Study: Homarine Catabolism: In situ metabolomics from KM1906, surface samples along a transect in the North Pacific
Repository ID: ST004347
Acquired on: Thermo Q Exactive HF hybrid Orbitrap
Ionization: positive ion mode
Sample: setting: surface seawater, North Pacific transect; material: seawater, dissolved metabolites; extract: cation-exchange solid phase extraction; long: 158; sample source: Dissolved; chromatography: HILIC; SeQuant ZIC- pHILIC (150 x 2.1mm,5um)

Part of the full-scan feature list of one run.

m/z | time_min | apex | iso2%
231.116 | 0.07 | 8.7e6 | 5
61.040 | 0.07 | 1.2e6 | -
60.045 | 0.07 | 1.1e6 | -
228.069 | 0.07 | 8.1e5 | -
102.092 | 0.07 | 7.5e5 | -
210.058 | 0.07 | 6.3e5 | -
89.035 | 0.07 | 6.3e5 | -
236.072 | 0.07 | 3.0e5 | -
84.056 | 0.07 | 1.2e5 | -
122.060 | 0.07 | 1.0e5 | -
99.056 | 0.07 | 1.0e5 | -
113.108 | 0.08 | 1.7e8 | -
111.092 | 0.08 | 9.7e7 | -
74.097 | 0.08 | 8.4e7 | -
139.123 | 0.08 | 5.3e7 | -
96.081 | 0.08 | 3.8e7 | -
88.076 | 0.08 | 2.4e7 | -
132.102 | 0.08 | 1.8e7 | -
114.092 | 0.08 | 1.5e7 | -
116.107 | 0.08 | 1.3e7 | -
98.097 | 0.08 | 9.2e6 | -
112.076 | 0.08 | 8.4e6 | -
159.149 | 0.08 | 7.8e6 | -
100.113 | 0.08 | 6.0e6 | -
70.066 | 0.08 | 5.5e6 | -
118.065 | 0.08 | 5.1e6 | -
158.165 | 0.08 | 4.9e6 | -
130.086 | 0.08 | 3.3e6 | -
131.118 | 0.08 | 2.6e6 | -
97.077 | 0.08 | 2.1e6 | -
158.118 | 0.08 | 2.0e6 | -
259.148 | 0.08 | 1.6e6 | -
140.107 | 0.08 | 1.5e6 | -
154.134 | 0.08 | 1.2e6 | -
86.061 | 0.08 | 1.2e6 | -
94.066 | 0.08 | 1.2e6 | -
100.051 | 0.08 | 1.0e6 | -
142.123 | 0.08 | 8.5e5 | -
90.092 | 0.08 | 7.6e5 | -
144.138 | 0.08 | 7.3e5 | -
99.092 | 0.08 | 6.2e5 | -
172.097 | 0.08 | 6.0e5 | -
80.050 | 0.08 | 6.0e5 | -
86.097 | 0.08 | 4.6e5 | -
145.097 | 0.08 | 4.2e5 | -
122.097 | 0.08 | 2.7e5 | -
227.373 | 0.08 | 2.4e5 | -
73.078 | 0.08 | 1.8e5 | -
123.902 | 0.08 | 1.6e5 | -
198.124 | 0.08 | 1.4e5 | -
117.066 | 0.08 | 1.3e5 | -
72.081 | 0.10 | 4.1e7 | -
102.128 | 0.10 | 2.5e6 | -
85.077 | 0.10 | 1.1e6 | -
128.954 | 0.10 | 9.9e5 | -
62.982 | 0.10 | 1.9e5 | -
128.144 | 0.10 | 1.7e5 | -
68.050 | 0.10 | 1.3e5 | -
89.108 | 0.12 | 9.0e5 | -
107.967 | 0.12 | 1.7e5 | -
144.928 | 0.12 | 9.4e4 | -
383.400 | 0.13 | 2.4e5 | -
93.022 | 0.13 | 9.6e4 | -
108.081 | 0.16 | 1.1e5 | -
99.092 | 0.16 | 8.8e4 | -
284.197 | 0.18 | 4.0e5 | -
339.264 | 0.18 | 3.7e5 | -
194.085 | 0.18 | 3.4e5 | 6
520.355 | 0.18 | 2.1e5 | -
257.153 | 0.18 | 9.3e4 | -
297.050 | 0.26 | 1.8e5 | -
125.071 | 0.29 | 1.9e5 | -
100.113 | 0.33 | 2.2e5 | -
341.104 | 0.35 | 7.9e5 | -
269.035 | 0.35 | 3.4e5 | -
94.066 | 0.35 | 2.1e5 | -
296.046 | 0.37 | 3.9e6 | -
98.097 | 0.41 | 2.5e5 | -
286.117 | 0.41 | 1.2e5 | -
128.954 | 0.66 | 3.1e5 | -
125.071 | 0.68 | 2.1e5 | -
212.074 | 0.68 | 2.0e5 | -
102.092 | 0.68 | 1.8e5 | -
233.112 | 0.68 | 1.1e5 | -
259.148 | 0.69 | 7.3e5 | 4
100.076 | 0.69 | 4.9e5 | -
112.062 | 0.69 | 2.8e5 | -
324.077 | 0.69 | 2.8e5 | -
369.135 | 0.69 | 1.6e5 | -
95.061 | 0.69 | 1.5e5 | -
97.040 | 0.69 | 8.6e4 | -
98.097 | 0.71 | 2.3e5 | -
92.037 | 0.79 | 7.2e5 | -
130.159 | 0.83 | 1.6e5 | -
131.118 | 0.96 | 4.2e5 | -
89.108 | 1.21 | 2.6e5 | -
84.064 | 1.41 | 1.5e5 | -
112.062 | 1.47 | 2.3e5 | -
364.197 | 1.49 | 9.1e4 | -
319.139 | 1.51 | 9.4e4 | -
